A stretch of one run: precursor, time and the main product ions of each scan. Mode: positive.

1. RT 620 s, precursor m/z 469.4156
466.5330 : 100
467.5392 : 95
427.2828 : 24
428.2855 : 19
200.9518 : 15
263.8632 : 14
467.3239 : 12
439.2555 : 11
179.9523 : 10
232.1503 : 10
466.3393 : 9
467.3988 : 9
226.9498 : 9
467.2839 : 9
242.2851 : 9
450.0475 : 9
462.4243 : 9
336.8419 : 9
429.2744 : 9
364.0829 : 8
360.3236 : 8
381.7932 : 8

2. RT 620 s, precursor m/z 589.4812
587.4145 : 100
337.1707 : 44
366.3005 : 44
226.9528 : 42
318.8644 : 40
199.0949 : 39
371.1526 : 38
279.1925 : 30
294.9716 : 30
553.8777 : 29
525.2814 : 28
135.0022 : 27
419.0007 : 26
319.0172 : 26
573.6183 : 25
156.0764 : 24
464.3035 : 24
586.9438 : 24
250.1880 : 23
392.2215 : 23
451.3740 : 23
215.0847 : 23

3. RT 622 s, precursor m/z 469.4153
467.5382 : 100
466.5335 : 88
360.3310 : 16
467.2888 : 11
200.9467 : 10
466.3210 : 10
265.9607 : 8
427.2840 : 8
287.8622 : 7
428.8544 : 7
310.9093 : 6
333.8832 : 6
403.2621 : 6
446.1558 : 6
230.2444 : 6
146.9356 : 6
192.0714 : 6
240.2361 : 6
428.2859 : 6
466.8251 : 6
403.1982 : 6
337.4012 : 5

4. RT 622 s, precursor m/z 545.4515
543.4023 : 100
419.2900 : 54
334.1742 : 49
185.1304 : 37
274.1292 : 35
543.5294 : 34
512.8171 : 33
205.0009 : 32
333.1455 : 31
127.0358 : 30
199.0923 : 30
337.1491 : 30
434.8836 : 30
542.1087 : 30
542.5247 : 29
320.1557 : 28
153.8757 : 28
182.0836 : 28
294.1488 : 28
418.2670 : 28
456.1601 : 28
543.1562 : 28

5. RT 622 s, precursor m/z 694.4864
360.3234 : 100
691.4561 : 23
406.2223 : 19
663.4342 : 16
156.0307 : 12
407.2216 : 12
164.0701 : 11
346.7862 : 11
556.8670 : 11
420.8483 : 10
438.2337 : 10
488.8690 : 10
190.1677 : 10
415.1121 : 9
661.3677 : 9
336.9153 : 9
364.0605 : 9
154.0411 : 9
202.0417 : 9
207.1748 : 9
419.0988 : 9
446.1222 : 9

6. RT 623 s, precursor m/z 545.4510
293.1350 : 100
419.2743 : 96
543.3866 : 88
542.5508 : 85
509.3353 : 80
413.2937 : 61
112.0493 : 47
156.0804 : 44
539.2538 : 44
481.2566 : 43
199.0951 : 41
306.8909 : 41
342.8104 : 41
543.3352 : 41
481.2173 : 39
489.3356 : 39
320.1701 : 38
155.0702 : 37
319.1384 : 37
507.3792 : 37
233.0793 : 37
348.9240 : 37

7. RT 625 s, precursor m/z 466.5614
192.0624 : 100
270.2380 : 91
449.2723 : 69
464.2991 : 68
158.9636 : 64
423.4206 : 62
228.9633 : 59
312.0126 : 56
373.9035 : 56
370.1078 : 54
447.4310 : 53
225.1404 : 52
237.0672 : 51
425.2242 : 51
458.2159 : 51
256.8739 : 49
432.6754 : 49
287.0901 : 48
399.2405 : 48
226.9538 : 47
264.9219 : 47
414.8006 : 47

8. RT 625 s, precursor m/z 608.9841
243.1662 : 100
586.0394 : 92
567.5831 : 81
264.1937 : 78
424.7606 : 76
488.4300 : 76
607.3662 : 75
226.9518 : 73
321.2361 : 73
158.9627 : 71
545.4227 : 71
509.2957 : 70
576.8890 : 70
477.3192 : 68
504.3277 : 68
269.1556 : 67
275.1201 : 67
336.9253 : 67
605.3687 : 65
200.9533 : 63
430.9222 : 63
548.4569 : 63

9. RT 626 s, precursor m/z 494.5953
492.4034 : 100
270.2423 : 42
226.9507 : 10
271.2451 : 9
492.5482 : 5
362.9275 : 3
453.7878 : 3
492.4908 : 2
226.2145 : 2
242.2855 : 2

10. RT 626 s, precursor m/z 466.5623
270.2406 : 100
158.9631 : 26
463.2955 : 24
242.2827 : 24
227.2000 : 22
226.2189 : 21
443.2955 : 19
298.2699 : 19
106.0831 : 16
260.1025 : 15
208.9983 : 15
464.1054 : 15
246.8733 : 15
378.2185 : 15
422.3003 : 15
288.2644 : 14
254.2437 : 13
197.9771 : 13
171.0672 : 13
270.0417 : 13
448.4511 : 13
226.9488 : 12

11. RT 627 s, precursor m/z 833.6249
492.4036 : 100
493.4023 : 59
226.9519 : 52
270.2397 : 44
430.9158 : 18
362.9312 : 18
494.5638 : 17
566.8937 : 17
731.4707 : 17
158.9604 : 14
306.8886 : 11
495.5711 : 11
441.2951 : 11
227.9472 : 11
403.2535 : 10
710.9642 : 10
344.2390 : 10
494.4104 : 10
634.8782 : 10
207.1040 : 9
271.2477 : 9
551.3419 : 9

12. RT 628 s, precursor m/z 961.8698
492.4013 : 100
493.4031 : 33
270.2416 : 18
494.5695 : 8
494.4085 : 7
226.9514 : 6
495.5693 : 4
496.5755 : 3
498.9050 : 2

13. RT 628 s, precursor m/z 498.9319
226.9505 : 100
495.5662 : 66
496.5669 : 30
362.9232 : 26
363.9329 : 18
320.8659 : 16
158.9651 : 15
496.3645 : 13
231.0643 : 12
496.3077 : 10
364.8483 : 9
495.8465 : 9
413.2266 : 9
457.1059 : 9
270.3132 : 8
319.0685 : 8
335.1548 : 8
294.9416 : 8
496.8260 : 8
360.3212 : 7
450.4889 : 7
296.8626 : 7

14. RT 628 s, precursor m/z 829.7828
492.4011 : 100
493.4065 : 45
270.2414 : 20
494.4076 : 14
362.9254 : 12
226.9516 : 11
495.5698 : 8
288.9279 : 7
731.4562 : 7
494.5643 : 6
732.4657 : 5
279.0692 : 5
352.8170 : 5
336.9291 : 5
216.0620 : 5
476.2644 : 5
577.1819 : 5
365.1372 : 5
389.8585 : 5
493.4972 : 5
200.9562 : 5
338.1742 : 5

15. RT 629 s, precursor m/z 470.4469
270.2428 : 100
271.2448 : 20
227.2001 : 13
242.2110 : 9
288.2521 : 9
467.5403 : 8
226.2134 : 7
298.2732 : 7
452.4037 : 5
468.5359 : 5
228.2050 : 4
289.2542 : 3
243.2103 : 2
270.2972 : 2
130.9964 : 2
272.2486 : 2
299.2768 : 2
268.8597 : 2

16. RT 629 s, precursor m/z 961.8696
492.4013 : 100
493.4055 : 36
270.2419 : 23
494.5652 : 11
495.5662 : 9
494.4040 : 8
226.9527 : 6
271.2438 : 5
465.2086 : 4
351.6595 : 3
488.4187 : 3
552.2403 : 3
430.9139 : 3
614.8823 : 3
441.3014 : 3
491.0256 : 3
491.3740 : 3
491.2241 : 3
453.2390 : 2
489.7169 : 2
493.3168 : 2
292.2254 : 2

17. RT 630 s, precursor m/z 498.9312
495.5682 : 100
226.9501 : 96
496.5692 : 67
158.9627 : 31
362.9248 : 19
360.3192 : 14
343.1477 : 12
497.2271 : 10
297.9922 : 10
295.0043 : 10
160.0742 : 9
496.8644 : 9
479.3099 : 9
496.0076 : 9
496.5130 : 9
458.3242 : 9
497.3957 : 9
497.3095 : 8
270.3169 : 8
227.9542 : 8
227.7854 : 8
249.1049 : 8

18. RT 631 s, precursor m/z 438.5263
392.2318 : 100
389.1560 : 89
214.2555 : 86
168.8908 : 84
374.1627 : 84
301.1765 : 79
371.1660 : 77
286.3128 : 75
360.3184 : 74
397.2052 : 74
419.3863 : 74
268.7585 : 72
299.9085 : 70
399.2622 : 70
397.3203 : 67
260.8865 : 65

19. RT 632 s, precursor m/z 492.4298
270.2420 : 100
326.3052 : 26
271.2467 : 25
214.1783 : 16
489.4082 : 14
226.2153 : 10
242.2115 : 9
328.3096 : 8
298.2755 : 8
490.4156 : 8
270.3139 : 7
272.2479 : 6
453.7934 : 6
226.9557 : 5
243.2176 : 5
158.9630 : 5
490.7998 : 5
378.2146 : 4
488.8312 : 4
179.8597 : 4
367.8647 : 4
326.3499 : 4

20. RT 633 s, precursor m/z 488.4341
270.2410 : 100
214.1794 : 76
326.3047 : 50
226.9579 : 26
242.2116 : 24
298.2699 : 21
353.0858 : 21
485.2969 : 17
360.3165 : 16
284.9134 : 15
418.9904 : 15
486.1117 : 15
328.8748 : 14
445.3676 : 14
237.1902 : 14
105.0689 : 14
312.8081 : 13
486.3568 : 13
288.9176 : 13
252.2334 : 13
352.8971 : 13
471.7932 : 13

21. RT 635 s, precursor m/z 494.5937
492.4017 : 100
270.2438 : 37
226.9509 : 14
214.1794 : 14
271.2455 : 9
492.5468 : 9
270.3138 : 8
271.3209 : 5
242.2845 : 5
268.3058 : 4
227.1246 : 3
242.2048 : 3
298.2763 : 3
299.2772 : 3
453.7930 : 3
362.9223 : 3
439.4658 : 3
327.3050 : 3
193.0965 : 3
285.3366 : 3
288.9222 : 3
294.9318 : 2

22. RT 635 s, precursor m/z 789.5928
329.1549 : 100
547.3210 : 56
228.1491 : 48
285.1290 : 37
562.3417 : 35
158.9638 : 34
431.2668 : 34
140.0430 : 32
301.2084 : 30
771.5471 : 30
441.2914 : 28
226.9512 : 26
213.0722 : 24
229.1473 : 23
301.1236 : 22
561.3312 : 22
241.1061 : 22
228.0973 : 21
169.0482 : 20
475.1313 : 20
362.2018 : 20
447.2630 : 20

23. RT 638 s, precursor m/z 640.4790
226.9507 : 100
507.1297 : 59
158.9658 : 57
362.9205 : 47
263.1316 : 39
638.7896 : 34
606.8783 : 32
301.2099 : 31
637.9635 : 31
232.8952 : 30
430.9196 : 30
566.8838 : 30
569.4023 : 30
621.6752 : 30
128.9523 : 29
498.8924 : 29
553.3771 : 29
579.3840 : 29
268.9608 : 28
321.8582 : 27
638.4979 : 27
475.8266 : 26

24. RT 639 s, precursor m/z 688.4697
685.4341 : 100
686.4390 : 77
226.9514 : 60
430.9124 : 60
685.4777 : 60
460.2162 : 52
158.9598 : 35
492.4065 : 35
369.2673 : 31
432.2205 : 31
362.9196 : 28
618.7562 : 28
684.9750 : 28
489.7651 : 28
199.1382 : 27
621.0848 : 27
616.7185 : 27
379.1135 : 26
320.8700 : 26
109.0634 : 25
375.3761 : 25
488.8984 : 25

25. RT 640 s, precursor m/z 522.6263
520.5813 : 100
320.8606 : 93
388.8517 : 89
184.8920 : 56
271.1517 : 55
226.9535 : 47
216.9218 : 44
485.2836 : 44
353.3245 : 41
320.0151 : 40
222.1415 : 38
320.9021 : 37
252.8783 : 36
207.1587 : 35
362.9470 : 35
481.2894 : 35
498.7100 : 35
366.8393 : 35
492.5522 : 35
399.3019 : 34
286.0603 : 33
465.5175 : 33

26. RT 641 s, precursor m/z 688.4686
686.4391 : 100
226.9514 : 91
685.4329 : 81
420.8780 : 57
432.2237 : 43
481.2063 : 39
352.8953 : 37
430.9124 : 36
431.9319 : 35
216.9237 : 33
433.2339 : 32
600.4940 : 32
334.0738 : 31
464.0071 : 31
327.0048 : 30
648.3702 : 27
675.5805 : 27
363.9065 : 27
243.9463 : 26
252.8687 : 26
456.2216 : 26
233.7887 : 26

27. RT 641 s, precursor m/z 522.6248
520.5776 : 100
456.8413 : 72
270.3087 : 65
227.1909 : 62
185.8886 : 59
184.8885 : 54
319.0793 : 52
457.3529 : 49
111.1115 : 39
315.7822 : 39
389.8542 : 39
256.2626 : 38
391.8611 : 38
441.3216 : 38
488.3346 : 38
271.1515 : 37
489.2937 : 37
145.0033 : 36
253.8728 : 36
320.8641 : 35
264.1653 : 35
271.3186 : 34

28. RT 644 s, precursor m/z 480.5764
478.2464 : 100
441.3049 : 40
442.3061 : 35
257.3047 : 33
256.3002 : 31
206.8774 : 30
375.1976 : 30
381.9149 : 30
249.1323 : 28
284.8323 : 28
394.4485 : 28
242.2858 : 28
270.3159 : 28
265.2330 : 27
323.8451 : 26
206.0397 : 26
371.1575 : 26
195.8351 : 23
477.4802 : 23
477.3875 : 23

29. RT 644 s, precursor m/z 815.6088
226.9461 : 100
494.5666 : 61
362.9138 : 55
524.8292 : 49
498.8936 : 47
252.1376 : 46
633.6177 : 39
813.6269 : 39
431.9019 : 39
434.0715 : 39
357.2365 : 37
700.4909 : 34
616.0743 : 34
770.8527 : 34
316.1458 : 33
488.3158 : 33
540.8933 : 33
240.1626 : 32
660.8062 : 32
294.9315 : 31
336.9342 : 31
466.5169 : 31

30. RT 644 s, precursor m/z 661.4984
252.8754 : 100
226.9489 : 85
253.8730 : 67
456.8341 : 59
594.4321 : 52
659.4539 : 50
308.0779 : 48
620.5176 : 46
126.1293 : 42
158.9592 : 42
446.8505 : 42
407.2849 : 42
304.1334 : 40
388.8407 : 40
133.9043 : 39
362.9357 : 38
482.7516 : 37
185.0929 : 36
305.1823 : 36
430.9044 : 36
439.2067 : 36
442.8662 : 36

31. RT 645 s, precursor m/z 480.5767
441.2997 : 100
343.1337 : 51
442.3048 : 48
478.2247 : 43
226.9479 : 41
195.0649 : 30
464.5258 : 30
229.2380 : 27
344.7784 : 27
478.5461 : 27
284.3294 : 27
443.1784 : 27
286.1004 : 24
315.1565 : 24
425.2704 : 24
443.3292 : 24
408.8293 : 24
478.2899 : 23
135.1023 : 23
174.9487 : 22
344.1653 : 22
423.1801 : 21

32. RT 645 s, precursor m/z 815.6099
226.9469 : 100
524.8190 : 72
812.4598 : 64
730.8604 : 59
784.0243 : 51
792.3707 : 50
485.4190 : 49
622.3842 : 48
237.1321 : 47
430.9157 : 47
682.3416 : 46
813.6035 : 46
184.8903 : 45
391.9122 : 45
419.1169 : 45
813.5208 : 44
278.1425 : 43
313.0898 : 43
812.5278 : 43
371.1507 : 42
444.8724 : 42
651.8486 : 41

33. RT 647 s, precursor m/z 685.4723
226.9507 : 100
683.4368 : 44
638.4262 : 37
638.4625 : 37
271.9818 : 35
174.9334 : 34
347.8120 : 33
216.9189 : 32
462.2352 : 30
487.3131 : 30
666.4891 : 30
362.9263 : 30
430.2678 : 30
444.8315 : 30
462.2010 : 30
556.8143 : 30
484.8416 : 28
287.2062 : 27
203.9665 : 26
242.9347 : 26
246.8334 : 26
287.2332 : 26

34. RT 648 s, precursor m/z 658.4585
594.4596 : 100
252.8756 : 79
622.4442 : 65
226.9520 : 55
184.8874 : 50
655.4590 : 48
358.2476 : 46
655.5015 : 43
305.1079 : 40
612.4044 : 40
354.9071 : 40
576.4551 : 40
613.4118 : 40
656.4602 : 40
320.8649 : 37
185.8904 : 36
343.2483 : 36
606.4506 : 36
111.1141 : 35
197.0748 : 35
362.8649 : 33
531.1197 : 33

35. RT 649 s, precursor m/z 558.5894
555.3655 : 100
282.0944 : 78
448.2722 : 69
279.1971 : 67
556.5479 : 62
555.8440 : 59
216.9209 : 58
284.9316 : 54
354.8905 : 53
227.9574 : 52
350.6799 : 51
107.8680 : 49
294.9369 : 49
345.2050 : 48
368.7182 : 46
492.4039 : 46
422.8915 : 44
439.2473 : 44
276.1595 : 43
490.2735 : 43
281.1653 : 42
556.3414 : 42

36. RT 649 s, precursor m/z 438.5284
371.1605 : 100
242.2848 : 52
214.2570 : 25
218.1502 : 19
300.0469 : 16
301.1819 : 16
372.1709 : 16
186.0019 : 15
243.2947 : 15
409.4141 : 15
436.3551 : 15
436.9867 : 15
369.1563 : 14
403.7526 : 14
184.8854 : 13
353.9550 : 13
413.0458 : 13
184.0233 : 13
226.9486 : 13
436.2821 : 13
90.9761 : 12
306.9004 : 12

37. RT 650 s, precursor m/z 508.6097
226.9485 : 100
506.5650 : 74
441.3019 : 67
371.1674 : 56
227.9600 : 50
282.3272 : 43
219.7874 : 41
255.2799 : 40
344.7942 : 40
254.2921 : 39
504.8221 : 38
125.9781 : 36
485.7931 : 36
505.8062 : 36
153.9928 : 36
158.9636 : 35
256.2920 : 35
464.1669 : 34
270.3108 : 32
405.8425 : 32
443.2635 : 32
439.1527 : 31

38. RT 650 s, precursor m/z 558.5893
226.9578 : 100
357.1566 : 95
224.1156 : 85
526.0817 : 80
492.4081 : 79
457.3030 : 77
481.4608 : 77
504.2321 : 74
525.4930 : 74
218.9327 : 72
270.2519 : 72
274.2213 : 72
493.8657 : 70
294.9364 : 69
352.7879 : 69
406.5002 : 67
555.9228 : 66
300.2020 : 64
418.2956 : 62
554.8723 : 62
419.2933 : 61
486.4995 : 61

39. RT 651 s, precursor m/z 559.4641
293.1343 : 100
158.9659 : 91
492.3979 : 73
226.9752 : 72
248.0476 : 65
284.9173 : 65
354.8760 : 65
157.0972 : 62
246.0396 : 60
59.0641 : 59
171.0623 : 59
446.8016 : 56
553.8501 : 56
506.2888 : 55
112.0449 : 54
251.0780 : 54
226.9501 : 52
289.9067 : 52
185.1233 : 50
216.9290 : 50
487.2540 : 50
474.2827 : 49

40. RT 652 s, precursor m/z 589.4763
587.4148 : 100
456.8479 : 54
524.8285 : 42
587.5483 : 40
385.1753 : 38
455.3105 : 37
252.8706 : 36
320.8574 : 36
184.8900 : 35
457.8346 : 31
453.1736 : 29
586.8612 : 28
241.0494 : 28
306.8962 : 28
489.2813 : 28
182.8938 : 27
407.3467 : 27
562.3450 : 27
420.8857 : 27
524.8997 : 27
522.2269 : 26
315.1045 : 26

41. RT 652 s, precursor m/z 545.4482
543.3840 : 100
459.2996 : 56
542.4131 : 53
180.9774 : 52
237.1418 : 52
479.2361 : 52
419.2808 : 46
288.9149 : 44
112.0471 : 42
127.0321 : 42
270.3138 : 42
448.8610 : 42
502.4833 : 42
334.1653 : 41
348.1830 : 41
465.4964 : 41
503.2356 : 40
507.8171 : 40
543.8276 : 40
184.8884 : 39
226.9514 : 38
308.9005 : 38

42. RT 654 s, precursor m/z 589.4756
587.5374 : 100
388.8517 : 77
587.4210 : 73
456.8370 : 69
586.5173 : 57
184.8887 : 55
320.8607 : 49
494.5685 : 49
586.4247 : 45
226.9521 : 44
294.9463 : 43
254.2918 : 42
216.9232 : 39
586.4796 : 39
554.3864 : 39
317.1420 : 37
409.7720 : 37
337.1657 : 34
455.3105 : 34
414.2919 : 33
554.4967 : 33
156.0811 : 33

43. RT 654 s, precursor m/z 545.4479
226.9504 : 100
542.5636 : 71
543.3827 : 64
430.9199 : 62
333.1820 : 61
125.0639 : 56
277.1748 : 55
316.1612 : 52
524.9816 : 52
420.2754 : 48
308.8969 : 47
374.8985 : 47
291.1923 : 46
368.8203 : 45
407.2945 : 45
502.4903 : 44
118.1198 : 42
524.6398 : 42
227.9507 : 41
305.1452 : 41
132.9830 : 40
419.2723 : 40

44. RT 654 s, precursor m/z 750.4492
709.3798 : 100
711.3791 : 29
710.3782 : 20
712.3799 : 20
226.9554 : 16
746.8285 : 15
747.8447 : 11
693.3468 : 7
654.6694 : 7
320.8774 : 7
515.8799 : 7
466.5015 : 6
571.2322 : 6
631.1832 : 6
243.9418 : 6
293.2162 : 6
646.8166 : 6
226.7865 : 6
464.7711 : 6
520.5366 : 6
362.9776 : 6
593.8281 : 6

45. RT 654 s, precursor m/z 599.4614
226.9528 : 100
597.4316 : 36
596.5958 : 35
362.9223 : 34
597.6017 : 34
156.0751 : 31
344.3394 : 29
215.0865 : 29
331.2108 : 29
279.1880 : 28
147.0836 : 26
564.4183 : 25
243.9032 : 24
142.0570 : 23
193.9552 : 23
477.3169 : 23
158.9638 : 23
263.1285 : 23
283.2739 : 23
312.3265 : 23
465.2259 : 23
279.8980 : 22

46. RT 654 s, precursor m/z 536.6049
284.2919 : 100
533.8273 : 71
244.0897 : 56
146.1199 : 53
264.9262 : 51
438.4956 : 51
371.1493 : 49
230.9347 : 48
223.2077 : 47
427.2678 : 47
484.4952 : 47
389.0385 : 45
534.6321 : 44
307.1158 : 43
336.9273 : 43
465.3761 : 43
200.9199 : 42
256.2567 : 42
265.9610 : 42
298.3462 : 42
268.9381 : 41
226.9536 : 40

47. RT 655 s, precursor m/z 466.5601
226.9524 : 100
158.9667 : 47
464.5196 : 46
464.3104 : 29
141.1663 : 26
399.2377 : 24
422.9711 : 24
349.0033 : 23
397.2998 : 23
92.8857 : 23
184.8896 : 23
260.9054 : 22
205.2040 : 21
265.9660 : 21
351.8081 : 21
463.3083 : 21
463.7840 : 21
333.2049 : 20
252.8767 : 20
431.9186 : 20
352.8876 : 19
403.1437 : 19

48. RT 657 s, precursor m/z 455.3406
452.5171 : 100
453.5172 : 87
184.8885 : 55
180.1109 : 50
226.9550 : 49
453.7981 : 48
144.9761 : 47
417.3307 : 45
371.1634 : 39
242.8723 : 38
332.3522 : 38
452.2970 : 38
386.1704 : 38
413.2659 : 38
240.1818 : 37
321.8652 : 37
329.1639 : 37
385.1700 : 37
453.2841 : 37
221.8450 : 35
238.9129 : 34
342.3701 : 34

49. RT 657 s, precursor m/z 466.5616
226.9547 : 100
464.5144 : 63
464.3378 : 51
158.9569 : 50
270.2317 : 50
463.8058 : 50
279.2057 : 47
351.9579 : 46
429.2522 : 45
237.1415 : 44
451.5120 : 44
464.2859 : 44
82.1044 : 43
227.9558 : 43
358.8981 : 43
270.9780 : 39
451.4612 : 38
420.7769 : 36
352.8043 : 35
149.0291 : 34
449.2147 : 34
129.9893 : 32

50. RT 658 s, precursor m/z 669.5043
226.9491 : 100
294.9320 : 52
430.9111 : 38
158.9665 : 26
362.9324 : 25
498.9063 : 24
430.9903 : 22
666.9977 : 22
475.8488 : 19
665.4382 : 19
118.9322 : 18
640.4359 : 17
359.2455 : 17
283.2659 : 16
536.7953 : 16
637.5737 : 16
416.1371 : 16
531.8525 : 16
587.4594 : 16
603.0430 : 16
617.4658 : 15
123.1000 : 15

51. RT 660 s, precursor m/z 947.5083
226.9495 : 100
158.9647 : 51
438.4976 : 46
362.9253 : 42
439.5036 : 34
146.1195 : 22
472.8871 : 19
494.5793 : 19
863.7286 : 19
580.2786 : 18
165.1589 : 18
442.2986 : 18
265.9532 : 18
568.9025 : 17
457.1182 : 17
500.9066 : 17
899.4014 : 17
244.1761 : 16
545.8418 : 16
587.1102 : 16
591.2543 : 16
745.9678 : 16

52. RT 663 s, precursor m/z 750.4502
709.3789 : 100
711.3781 : 57
710.3815 : 52
712.3781 : 14
713.3771 : 6
226.9516 : 5
653.3198 : 5
693.3475 : 4
695.3417 : 4
714.3844 : 3
388.8437 : 3
362.9351 : 2
746.8438 : 2
733.4871 : 2
669.4684 : 2
696.3683 : 2

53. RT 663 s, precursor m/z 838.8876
226.9511 : 100
566.8881 : 50
158.9646 : 16
430.9133 : 16
702.8598 : 15
634.8750 : 12
431.9124 : 12
703.8699 : 11
294.9367 : 11
139.1496 : 10
320.8656 : 9
279.9836 : 9
363.9412 : 9
217.1335 : 8
495.5739 : 8
770.8521 : 8
634.4999 : 8
769.3549 : 8
835.4771 : 7
364.9314 : 7
704.8663 : 7
251.2002 : 7

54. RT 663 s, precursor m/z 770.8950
226.9504 : 100
498.8995 : 69
566.8890 : 45
430.9116 : 39
158.9631 : 28
362.9257 : 25
767.4926 : 16
634.8765 : 13
499.9113 : 13
260.9340 : 11
494.5746 : 11
147.1218 : 10
264.1195 : 10
710.9686 : 10
452.3611 : 10
431.9223 : 9
156.1206 : 9
700.4702 : 9
294.9556 : 9
429.0863 : 9
242.9213 : 8
702.8613 : 8

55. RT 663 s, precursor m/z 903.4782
226.9505 : 100
702.8602 : 49
498.9010 : 33
566.8928 : 31
770.8442 : 28
430.9129 : 20
634.8843 : 14
158.9632 : 14
216.9195 : 13
893.9070 : 13
834.2697 : 12
159.9604 : 12
225.1137 : 11
855.8400 : 11
704.9539 : 11
821.2965 : 10
421.9073 : 10
439.5114 : 10
567.8849 : 10
822.3918 : 10
200.9418 : 10
284.2987 : 10

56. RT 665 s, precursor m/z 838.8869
226.9505 : 100
362.9252 : 35
702.8685 : 32
498.8947 : 31
566.8917 : 31
634.8700 : 24
158.9614 : 18
430.9108 : 15
227.9644 : 13
363.0627 : 12
703.8666 : 11
201.9750 : 11
483.5468 : 10
484.9524 : 10
567.8937 : 9
294.9617 : 9
499.9125 : 9
695.8102 : 8
564.9210 : 8
211.0884 : 8
480.5453 : 8
601.1889 : 8

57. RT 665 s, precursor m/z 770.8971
226.9500 : 100
430.9086 : 57
566.8849 : 42
498.9043 : 36
158.9650 : 32
702.8591 : 31
473.0699 : 19
362.9283 : 18
634.8732 : 16
417.0035 : 16
431.9096 : 14
494.5663 : 13
767.4745 : 11
768.5717 : 11
635.8806 : 11
281.1162 : 10
567.8800 : 10
159.9676 : 10
360.9463 : 10
720.5015 : 10
263.1592 : 10
519.4854 : 10

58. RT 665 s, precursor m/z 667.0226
226.9495 : 100
362.9272 : 72
158.9637 : 40
305.1526 : 29
498.8963 : 29
663.4485 : 26
174.9401 : 22
664.3187 : 21
180.9148 : 20
243.1658 : 20
146.1191 : 20
303.9871 : 20
252.8771 : 19
464.8456 : 19
294.9514 : 18
504.4073 : 18
430.9102 : 18
566.8843 : 17
609.0944 : 17
665.3894 : 17
244.9564 : 17
281.1762 : 17

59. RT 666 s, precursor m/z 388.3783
252.8752 : 100
386.2462 : 53
320.8720 : 48
250.8794 : 42
330.3335 : 31
385.2937 : 31
321.2967 : 30
184.8939 : 29
318.8581 : 29
386.3216 : 29
261.1299 : 28
345.1175 : 28
187.0798 : 27
345.2259 : 27
219.8540 : 26
386.3660 : 26
287.1710 : 25
341.2763 : 24
344.2161 : 24
253.8815 : 24
279.1915 : 23
321.8678 : 22

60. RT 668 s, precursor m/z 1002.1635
494.6857 : 100
227.0053 : 22
495.6905 : 22
496.6921 : 13
431.0105 : 9
508.7035 : 9
363.0144 : 8
184.9355 : 6
295.0160 : 6
427.1493 : 6
567.0253 : 6
228.0090 : 5
327.9995 : 5
352.8843 : 5
652.0099 : 5
511.0758 : 5
649.5578 : 5
526.9851 : 5
585.0139 : 5
674.5303 : 5
379.0082 : 5
399.3116 : 5

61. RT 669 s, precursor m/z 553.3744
497.4015 : 100
498.4045 : 35
508.6638 : 13
441.3217 : 9
509.6772 : 9
550.7622 : 8
253.1172 : 7
455.4344 : 5
551.4721 : 5
551.7676 : 5
499.4088 : 5
551.7270 : 5
227.0085 : 5
369.2617 : 4
550.7094 : 4
550.7232 : 4
550.8555 : 4
494.6817 : 4
504.3743 : 3
549.9731 : 3
497.2415 : 3
200.9969 : 3

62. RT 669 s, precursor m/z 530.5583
227.0067 : 100
295.0077 : 31
501.0342 : 21
528.4253 : 21
528.5543 : 21
418.8935 : 21
498.4405 : 18
312.3374 : 18
526.9761 : 18
268.1620 : 17
477.5067 : 17
530.5593 : 17
520.4133 : 16
242.9904 : 15
460.9104 : 15
122.1271 : 15
329.3236 : 15
477.5589 : 15
159.0011 : 14
363.0177 : 14
233.9371 : 13
499.0494 : 13

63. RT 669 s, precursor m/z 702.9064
227.0061 : 100
431.0196 : 56
159.0035 : 31
363.0131 : 22
670.1351 : 22
499.0243 : 21
669.6281 : 15
147.1547 : 14
362.4252 : 12
567.0330 : 12
292.0822 : 11
295.0120 : 11
289.1738 : 8
494.6894 : 8
270.3008 : 8
228.2044 : 7
239.9012 : 7
348.1679 : 7
121.1066 : 7
401.3505 : 7
656.5406 : 6
91.0019 : 6

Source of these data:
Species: Cyanobacteria
Acquired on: maXis
Preparation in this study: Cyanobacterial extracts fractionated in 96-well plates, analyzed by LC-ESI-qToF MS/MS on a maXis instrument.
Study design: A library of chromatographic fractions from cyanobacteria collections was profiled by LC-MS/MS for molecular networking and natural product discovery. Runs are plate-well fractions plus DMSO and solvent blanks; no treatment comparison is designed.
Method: LC-ESI-qToF MS/MS, maXis
Project: Cyanobacteria
